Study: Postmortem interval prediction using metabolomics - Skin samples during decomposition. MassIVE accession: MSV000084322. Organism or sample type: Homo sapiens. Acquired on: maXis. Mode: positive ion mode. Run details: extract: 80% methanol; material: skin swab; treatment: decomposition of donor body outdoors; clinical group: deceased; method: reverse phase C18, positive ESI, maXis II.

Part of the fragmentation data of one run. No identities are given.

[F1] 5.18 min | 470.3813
470.3867:999 261.1083:444 188.1248:276 468.3613:264 468.3294:185 233.0740:184 186.1528:131 163.0728:127 342.1900:126 170.1230:123 229.1492:109 168.1387:102 263.2275:98 172.1403:95 342.2520:93 184.1674:91 278.2072:87 279.2187:85

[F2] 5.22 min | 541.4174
541.4189:999 331.1876:140 539.2743:131 233.0763:124 335.2083:117 332.2039:111 539.3035:109 305.1565:97 144.1025:94 356.2631:93 130.0496:80 300.2829:77 214.1435:77 539.3790:75 252.1242:71 242.1342:69 189.1136:63 538.4377:63

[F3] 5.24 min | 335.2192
335.2171:999 333.2060:104 333.2800:62 149.0660:47 221.1546:45 209.1106:42 109.1039:42 316.2455:39 217.1084:37 261.2104:37 317.2972:34 333.1670:33 279.1845:32 159.0442:30 201.0821:29 280.2294:28 161.1347:28 271.1780:27

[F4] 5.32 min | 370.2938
370.2908:999 175.0751:195 335.1893:172 368.2443:161 161.1413:129 350.2715:121 353.2323:117 153.0987:115 211.0923:115 368.2766:115 331.1687:113 109.0965:112 147.0627:110 324.2516:110 113.0956:107 209.0540:107 223.1419:107 106.0482:106

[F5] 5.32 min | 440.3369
440.3343:999 102.0585:120 233.0831:115 148.0574:111 277.2106:107 130.0485:101 279.2285:98 438.3332:90 300.0615:83 424.2664:71 422.3695:66 183.1377:64 295.2180:64 406.2726:64 153.1322:62 267.2447:62 424.1892:60 261.2197:59

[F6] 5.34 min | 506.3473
488.3393:999 506.3449:499 261.1102:448 193.1427:242 489.3310:236 504.3318:232 205.1357:227 487.2582:213 291.1618:166 318.2448:160 251.1741:151 354.1814:147 409.2479:142 323.2696:140 193.1211:138 233.0897:138 362.2552:136 491.3149:134

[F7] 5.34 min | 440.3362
440.3365:999 295.2302:389 277.2164:292 183.1373:263 284.0880:259 279.2243:241 148.0688:233 438.2363:220 284.1421:208 233.0691:202 423.3072:191 293.2139:182 421.3018:182 369.1991:175 302.1520:143 424.2724:136 187.1552:132 195.1378:129

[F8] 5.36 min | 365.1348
365.1303:999 363.2124:96 363.1294:89 363.2615:71 163.0826:63 265.2582:47 119.0898:45 346.2079:45 327.3546:41 165.1346:40 170.1005:40 206.1671:39 250.1492:38 346.2462:37 208.1575:36 184.0350:35 319.2260:35 328.1704:35

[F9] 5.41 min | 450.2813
450.2769:999 163.0746:689 233.1168:451 366.2985:445 221.1146:433 431.3083:410 432.2632:344 95.0834:339 149.0540:316 355.1398:287 273.1349:284 431.2628:250 430.3055:233 413.1828:218 170.0478:204 262.0988:201 403.2926:198 438.1076:195

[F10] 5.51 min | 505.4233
505.4168:999 275.1390:242 503.3189:240 487.4063:207 195.0997:205 97.1038:189 237.1901:158 319.2322:157 503.2643:157 292.2242:153 173.0783:147 109.1008:145 277.2187:134 488.2964:132 337.1128:128 192.1195:124 224.1256:124 503.3850:124

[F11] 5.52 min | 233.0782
233.0778:999 109.1037:62 135.1115:48 217.1846:48 175.1480:46 151.1327:42 211.0568:33 191.1738:32 178.9995:23 161.1353:21 229.9894:13 137.0927:12

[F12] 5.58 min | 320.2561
320.2600:999 303.2795:565 97.0651:334 264.2388:298 254.2513:265 203.1359:239 153.1674:193 205.1158:177 163.0396:172 170.0982:172 187.1130:159 85.0288:157 213.1521:157 300.2618:157 137.1289:154 150.0593:154 159.0969:151 107.0896:149

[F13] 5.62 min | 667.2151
337.1025:999 338.1090:296 351.2086:111 337.2340:95 665.4929:76 353.1088:66 353.2249:47 335.2139:46 353.1542:37 665.3978:34 233.0796:34 307.1899:29 339.1064:27 665.3273:26 371.1675:25 137.0977:23 334.2271:23 306.1456:21

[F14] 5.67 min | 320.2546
320.2572:999 303.2342:227 211.0641:168 194.1932:163 303.2612:161 177.0922:156 163.0390:150 88.0747:140 226.1051:138 127.0807:131 264.2425:129 192.1123:127 169.1206:116 183.0965:116 301.2219:116 269.1984:111 223.1452:109 194.1632:104

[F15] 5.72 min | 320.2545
320.2538:999 303.2000:56 318.1576:31 221.1872:29 193.0813:28 123.1074:26 175.1056:26 154.0982:25 311.1606:25 227.0646:23 201.1056:23 181.1604:23 260.1968:22 149.0618:21 305.2543:21 171.0824:20 294.2608:20 257.1166:19

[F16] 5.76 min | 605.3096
337.1034:999 338.1092:195 291.1927:132 292.1931:47 335.2173:45 334.2072:38 333.1994:35 365.1404:33 337.2271:33 339.1150:24 603.4128:23 336.2103:23 335.1244:22 337.0013:18 603.4582:16 602.4166:14 366.1469:14 335.2715:13

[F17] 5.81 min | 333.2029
149.0590:999 333.2018:714 331.1933:136 150.0699:100 105.0357:78 107.0867:51 151.0653:48 148.9998:46 163.1490:41 129.0650:34 248.2384:34 273.2181:33 164.0760:32 200.1426:31 257.2705:27 135.1103:27 185.1300:27 315.1468:27

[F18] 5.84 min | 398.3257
398.3236:999 396.2928:86 148.0595:65 86.0293:48 291.1921:39 85.0238:36 396.1601:36 185.1309:33 119.0882:29 255.1489:29 269.1716:29 237.1949:28 167.1248:27 263.2463:27 301.7100:26 339.2603:26 161.1300:25 118.0443:25

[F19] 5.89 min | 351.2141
351.2162:999 349.2695:434 305.2554:333 255.2806:266 349.2029:227 349.1618:218 349.3181:207 261.1078:201 113.0694:182 291.1917:182 167.0335:176 213.1233:171 180.0996:168 113.0938:162 247.2174:157 160.0774:154 233.0698:154 167.0561:151

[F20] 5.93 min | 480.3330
480.3294:999 310.2365:149 382.2591:86 172.1343:76 478.3019:75 308.2253:70 292.2335:62 356.2409:54 173.1346:54 291.1921:53 462.3156:50 192.1421:48 292.2084:48 125.1021:47 311.2360:47 364.2389:38 290.2204:37 211.1240:37

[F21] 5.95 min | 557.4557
557.4495:999 295.2252:460 521.4014:277 291.1855:216 555.2979:197 95.0831:189 182.0859:189 199.1352:184 277.2104:180 165.1278:156 279.2261:148 293.1986:142 261.0863:135 390.6630:135 554.4366:135 521.4398:134 161.0995:132 540.4555:132

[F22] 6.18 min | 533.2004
362.1261:999 163.0760:340 105.0356:259 503.1347:247 399.1107:161 521.1545:101 363.1298:99 504.1393:80 521.1260:73 121.0664:64 133.0860:56 381.1011:53 163.0485:51 164.0807:44 400.1111:43 160.9921:42 89.0611:41 177.1134:39

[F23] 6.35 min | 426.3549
426.3584:999 407.3362:64 85.0254:53 120.0847:35 166.0856:33 368.2929:33 408.3325:31 132.1048:23 371.2103:22 255.1593:21 280.1757:21 409.2755:21 424.2797:21 283.1843:21 177.1089:20 410.3402:20 247.2290:17 367.2841:17

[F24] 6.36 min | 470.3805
451.3628:999 452.3391:632 468.3658:593 177.1130:477 296.2236:462 451.2960:391 133.0514:349 371.2097:325 450.3531:310 251.2346:304 177.0937:283 271.1808:283 133.0888:268 467.3864:253 199.1651:251 277.1795:248 293.2120:248 342.2122:248

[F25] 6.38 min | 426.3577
426.3571:999 85.0311:43 369.1846:42 166.0879:41 95.0835:37 102.0546:36 88.9046:34 406.3320:31 407.3270:30 409.2980:29 164.1447:28 113.0922:26 280.2417:26 424.2234:25 209.0978:25 237.2134:25 165.0840:24 308.2923:24

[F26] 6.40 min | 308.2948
308.2923:999 245.2272:140 292.2101:128 198.1005:127 252.2166:127 123.1125:115 183.1384:115 135.0953:107 153.1299:105 193.1249:98 179.1450:96 223.1124:96 148.0822:90 119.0808:84 291.1490:82 219.2139:81 204.9342:79 291.2387:79

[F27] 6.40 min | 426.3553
426.3530:999 132.1054:198 424.1844:133 407.3347:115 121.1006:98 424.3177:68 406.3341:67 177.1679:66 325.2362:66 100.1105:63 397.2340:60 324.3161:55 165.0866:54 166.0750:53 297.2474:53 424.3445:53 380.2554:52 95.0807:51

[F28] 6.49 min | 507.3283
507.3278:999 505.3127:82 133.0862:77 319.2231:73 296.2591:67 211.1004:66 85.1030:52 327.2047:50 377.3198:42 177.1163:37 211.1460:36 149.0534:33 487.2931:33 279.2245:32 315.2990:30 350.2348:30 171.1016:29 176.0456:29

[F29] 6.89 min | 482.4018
465.3765:999 482.3987:714 466.3764:378 283.1785:244 133.0848:220 177.1064:115 239.1402:70 464.3428:65 480.2733:59 271.2612:56 467.3662:56 445.3040:48 111.1249:46 463.3376:42 127.1319:41 283.1398:39 421.3515:39 315.2854:38

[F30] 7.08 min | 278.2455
278.2455:999 109.8445:105 95.0882:102 81.0639:97 111.1133:97 204.0934:85 263.2427:80 191.1318:77 196.0569:77 149.0908:74 165.1316:74 107.0796:70 185.1193:64 93.0728:63 133.0887:60 259.1992:59 125.0711:57 263.9140:55

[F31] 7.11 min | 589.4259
589.4274:999 587.3522:74 235.2027:63 279.2279:61 261.1064:54 280.2349:52 277.2182:51 587.2918:49 333.2154:49 290.2191:44 311.1233:43 587.4800:43 293.2142:42 277.1809:41 115.0508:40 195.1621:40 365.1461:40 335.2556:39

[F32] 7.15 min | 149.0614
149.0583:999 105.0320:110 107.1242:26 93.0816:13

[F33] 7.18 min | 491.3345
491.3336:999 211.0941:967 489.3228:297 303.2299:175 121.1120:169 212.1017:167 211.1324:151 132.0748:134 280.1526:134 283.1659:130 332.2669:130 161.1238:128 233.0372:128 472.3325:128 139.1441:123 225.0501:123 160.0967:121 488.2878:118

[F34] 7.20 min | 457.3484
175.0966:999 157.0862:394 437.3839:368 455.3340:339 439.2979:268 142.1241:244 176.0711:223 245.1530:221 436.3788:218 95.0857:203 439.3504:199 353.2952:190 279.2309:184 438.3418:184 437.3493:180 214.1300:173 139.1182:169 409.3547:169

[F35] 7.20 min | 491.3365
211.0913:999 488.3581:195 475.3394:181 251.1413:166 212.0909:163 263.2285:159 303.2367:136 371.2057:134 135.0386:125 227.1290:124 489.3864:122 489.4579:115 109.1012:113 189.0972:113 210.0943:112 432.2960:112 183.1059:110 259.2480:108

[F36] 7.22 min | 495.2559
495.2574:999 439.1889:259 383.1335:144 493.3711:52 493.3158:43 440.1845:42 492.3475:40 295.2308:35 478.3723:35 479.3891:33 326.2899:32 277.2087:30 439.1084:30 173.0616:26 173.1072:25 244.2285:24 338.2590:24 476.4108:24

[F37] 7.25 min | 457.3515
439.3202:999 279.2245:748 191.1780:660 439.1898:528 455.2954:522 455.3507:503 455.2649:496 272.0633:490 397.3847:484 271.0786:471 171.0969:459 327.1515:459 440.3349:446 197.1581:440 176.1150:427 209.1547:427 214.1406:427 265.2514:427

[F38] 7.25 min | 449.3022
449.2967:999 447.3015:272 401.3025:208 429.2903:196 237.1805:159 111.1169:151 153.0516:145 170.1210:135 99.1172:125 383.3115:125 350.2403:114 304.2108:113 168.1156:108 135.0950:105 132.1055:103 165.1061:100 253.1323:100 337.2700:100

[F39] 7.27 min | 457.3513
455.3479:999 457.3538:708 439.3532:186 440.3694:177 437.3434:145 217.1494:117 438.3332:113 440.3171:95 174.1247:86 311.0673:85 396.3668:83 142.1227:79 95.0786:78 296.2289:73 422.3400:72 249.1678:69 97.0761:68 199.1320:67

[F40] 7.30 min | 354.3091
331.3012:999 116.0741:601 332.3122:318 352.2603:255 163.1485:249 334.2774:230 114.0597:196 95.0213:194 99.0646:185 111.1188:177 127.1042:177 300.2064:177 270.1442:160 171.1003:158 174.1392:155 349.3341:155 175.1427:152 315.9504:152

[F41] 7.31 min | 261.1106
261.1092:999 245.2330:83 95.0794:56 196.1026:43 109.1051:41 219.2173:41 177.1501:34 246.0446:27 179.1867:27 205.1261:27 258.7379:24 147.1278:13

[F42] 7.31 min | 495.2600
495.2590:999 441.2103:250 479.3903:155 493.3535:128 493.3264:111 385.1404:106 439.1834:100 173.1202:90 493.2898:78 101.0610:71 263.2376:71 283.1735:70 480.3846:69 177.1102:61 195.1361:55 211.1410:53 95.0773:52 277.2171:52

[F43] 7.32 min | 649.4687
337.1044:999 649.4675:504 221.1137:389 195.0983:350 251.1244:346 235.1271:344 207.0982:320 234.1189:317 321.2394:285 319.2272:261 351.2147:260 647.4293:147 647.4528:136 353.2285:131 249.1517:125 365.1371:121 281.1434:109 338.1052:107

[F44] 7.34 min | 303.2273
145.0886:999 254.0885:604 248.0794:554 283.1900:487 253.2397:462 245.2263:411 261.1084:336 274.1733:336

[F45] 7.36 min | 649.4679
337.1039:999 251.1277:287 351.2130:275 207.0962:205 234.1166:198 647.4540:176 195.0988:152 319.2126:132 221.1125:132 321.2385:119 281.1375:115 338.1098:112 209.1136:101 320.2372:85 646.4042:63 210.1173:61 193.0809:58 235.1263:56

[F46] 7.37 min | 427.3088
427.3066:999 425.3244:123 240.2273:107 95.0891:87 379.2770:76 205.1662:71 217.2062:71 237.2124:66 317.2733:66 269.1846:64 165.1243:60 167.0774:60 266.2664:60 325.1414:60 108.0811:59 255.1199:59 136.0849:57 203.1299:57

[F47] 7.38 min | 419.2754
275.1968:999 276.2000:204 275.1584:169 167.0703:128 303.2315:101 417.2989:97 401.3130:61 167.0417:59 286.1273:59 151.1501:58 417.2542:58 221.1026:57 248.1712:54 109.0999:53 152.1410:53 185.1389:50 238.2558:48 392.3315:48

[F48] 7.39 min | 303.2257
303.2229:999 145.0915:335 173.0827:231 146.0885:190 242.0308:183 89.0249:164 263.2199:164 240.2149:145 257.2229:145 197.2043:123 255.1797:111 148.0613:104 233.1596:104 301.2967:101 300.8178:98 107.0623:95 301.1425:89 281.0281:82

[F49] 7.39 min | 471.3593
189.1118:999 190.1139:117 171.1007:94 188.1316:72 154.1225:62 172.1062:60 261.1097:56 126.1017:38 125.1015:33 280.2649:33 97.1032:32 167.1056:30 179.0672:28 211.1304:26 189.0472:26 155.1249:24 468.3719:24 317.0741:24

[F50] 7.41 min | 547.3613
547.3593:999 267.1214:459 239.0870:223 545.4024:186 337.0992:179 267.0940:152 338.0987:147 233.0816:130 529.3477:94 193.1286:92 337.0442:86 545.3128:75 139.0777:70 121.1032:66 263.1574:62 291.1568:61 133.0884:58 259.2091:57

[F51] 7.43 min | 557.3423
557.3366:999 435.2998:73 554.4580:52 264.2015:49 279.2375:48 555.4221:47 207.0945:45 181.1267:39 410.2789:38 214.1047:38 266.1066:37 538.3554:36 209.1533:35 277.1310:35 279.0654:35 469.2633:35 473.2803:35 99.0503:34

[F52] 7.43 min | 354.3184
331.2928:999 354.3182:671 336.2844:666 335.3006:507 101.0436:465 333.3059:423 123.1151:407 97.0701:380 113.1359:365 180.9724:354 332.3067:354 159.1083:349 120.0869:344 313.2630:338 335.2382:338 191.1871:307 151.1495:291 337.2483:291

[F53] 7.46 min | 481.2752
481.2705:999 207.0983:630 479.3173:166 479.3445:143 208.0989:95 337.2242:76 167.0716:56 425.2107:51 189.1525:47 319.2211:42 123.0573:39 325.2018:39 461.3485:39 194.1277:37 325.1865:36 208.1672:36 171.0640:33 279.2022:33

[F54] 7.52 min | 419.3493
417.3271:999 401.3317:619 402.3445:344 419.3534:332 402.3156:305 404.3369:192 95.0545:181 399.2795:169 417.2690:169 401.2860:163 138.0942:161 97.0727:145 325.2926:138 194.1623:136 95.0846:127 363.3047:124 115.0834:122 173.0932:118

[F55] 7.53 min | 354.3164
354.3181:999 331.3155:517 131.0909:311 99.0469:238 296.2763:193 115.0597:186 349.3251:161 171.0259:148 254.8621:148 309.3062:148 332.3050:148 135.0740:146 190.0657:146 98.9835:143 296.2664:143 349.1905:141 336.2795:138 247.0003:128

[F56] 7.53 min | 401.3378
166.0873:999 399.3065:474 177.0536:339 120.0826:309 105.0702:209 121.0655:194 341.3144:189 213.1457:179 366.3128:177 199.1241:174 163.0615:169 189.1505:169 163.0785:167 309.2494:162 227.1741:155 355.3343:152 159.0722:147 247.2345:147

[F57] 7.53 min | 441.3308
293.1847:999 423.3411:999 175.1535:738 405.3449:604 201.1387:592 425.3390:569 201.1588:546 147.1112:494 99.1074:488 163.1517:476 439.3464:476 189.1684:471 276.2190:471 95.0904:459 313.2641:459 422.2452:459 279.1956:453 345.2761:424

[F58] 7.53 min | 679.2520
365.1370:999 337.1059:696 677.4858:221 366.1223:213 676.4858:180 676.4603:176 677.3987:153 675.4542:115 295.2170:110 675.4843:106 177.0878:103 358.2576:98 676.3975:98 382.2146:97 127.1030:94 338.1129:93 365.0367:93 515.2893:84

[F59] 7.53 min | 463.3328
461.3262:999 164.1075:643 281.2455:605 447.3210:514 428.3260:500 443.3152:437 255.2243:408 136.0800:384 160.1221:341 461.2624:327 147.0859:322 427.3163:322 197.1102:312 279.2275:307 425.3229:307 346.2693:303 249.1083:298 294.1093:293

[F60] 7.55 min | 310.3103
310.3086:999 308.2998:138 171.1029:103 237.1026:90 156.1314:87 184.1707:84 139.1107:82 255.2459:81 295.1101:77 163.1422:73 291.1553:69 293.1976:64 183.0952:58 212.2428:54 185.1352:53 308.2687:53 207.1391:52 241.1917:51

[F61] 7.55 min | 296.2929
279.2222:999 257.2459:722 277.2007:617 187.1095:430 165.1270:406 278.2177:368 233.2216:325 241.2228:320 239.2283:315 86.0608:311 147.1197:311 128.8994:306 135.0824:287 159.0880:282 234.2166:277 169.1579:273 265.0806:268 167.0945:263

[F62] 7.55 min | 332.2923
149.0626:999 105.0355:488 105.0612:369 141.1275:324 113.1281:260 330.1432:255 122.0992:242 330.2788:233 263.1319:182 315.2260:173 157.9786:169 318.6539:160 271.2439:151

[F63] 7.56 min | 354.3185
331.3015:999 332.3054:510 313.2724:322 183.1561:258 117.0713:235 155.1507:228 129.0685:221 113.0834:218 121.1033:201 189.0095:188 139.0993:184 114.0746:181 197.1901:178 261.2398:178 303.2665:178 86.0967:174 289.2425:168 222.0254:161

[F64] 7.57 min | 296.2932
277.2188:999 296.2926:671 279.2317:623 257.2454:601 133.0603:310 179.1870:303 153.0985:277 121.1049:270 125.0974:270 165.1331:270 135.1243:259 152.0939:244 280.2366:244 161.0368:222 171.1174:219 91.0356:215 257.2172:215 203.1827:211

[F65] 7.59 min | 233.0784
233.0774:999 233.0342:120 232.9573:19 232.9763:17

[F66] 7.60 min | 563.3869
561.4027:999 267.1588:859 298.1348:810 207.1302:760 207.0988:664 251.1291:574 560.4256:415 561.3400:399 165.0894:345 279.2284:310 266.1498:308 291.1844:265 148.0863:255 337.2375:253 93.0737:247 560.3885:228 267.1310:216 309.2090:216

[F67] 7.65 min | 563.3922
563.3901:999 207.1341:977 298.1368:628 267.1535:572 165.0879:403 251.1221:349 207.0970:300 266.1469:240 299.1365:200 208.1374:173 561.4138:147 124.0532:142 249.1436:125 395.2439:102 281.1393:100 561.3657:97 265.1282:82 261.1124:82

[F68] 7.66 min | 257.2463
257.2431:999 140.1011:139 223.1924:112 117.0878:106 131.1136:96 175.1503:96 195.1646:83 174.9960:65 239.1172:28

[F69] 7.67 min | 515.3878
513.3071:999 179.1429:556 497.3484:526 173.0688:479 477.3373:449 231.1316:438 239.2616:438 203.1306:432 249.1891:402 400.2669:402 276.0725:367 233.0815:349 241.1840:343 331.2155:331 339.1799:325 171.1122:319 179.0354:296 222.1317:296

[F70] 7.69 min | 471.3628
471.3696:999 469.3349:168 167.0910:105 193.0874:104 99.1181:99 147.1192:99 109.1012:86 181.1688:86 469.3731:86 309.2201:84 157.1320:82 265.2015:80 209.1607:78 299.2606:78 261.0662:73 89.0392:71 143.1047:71 346.2120:69

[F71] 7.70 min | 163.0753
163.0788:999 105.0338:723 107.0866:118

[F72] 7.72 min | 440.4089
440.4081:999 282.2801:423 177.1326:402 422.3847:373 421.3396:342 279.2281:298 159.1001:290 423.3306:223 265.2483:221 423.3779:219 278.2226:217 245.1776:186 169.1548:173 219.1777:173 280.2472:171 215.1755:169 125.0983:165 254.2864:161

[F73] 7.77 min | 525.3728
523.3593:999 525.3712:577 244.1620:252 522.3461:170 504.4211:163 522.3881:131 227.1344:124 272.1632:124 244.1897:123 405.2567:123 225.1588:121 126.1345:117 337.2108:117 156.1340:114 509.4017:114 149.0546:112 208.1656:112 239.1835:110

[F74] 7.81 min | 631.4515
631.4598:999 117.0918:515 629.4661:478 319.2265:431 629.4080:362 279.2313:247 335.2344:227 175.1299:225 247.1107:214 251.1287:191 313.1937:184 234.9810:174 447.2811:167 350.2204:163 291.1909:154 320.2282:152 313.0273:150 361.2096:150
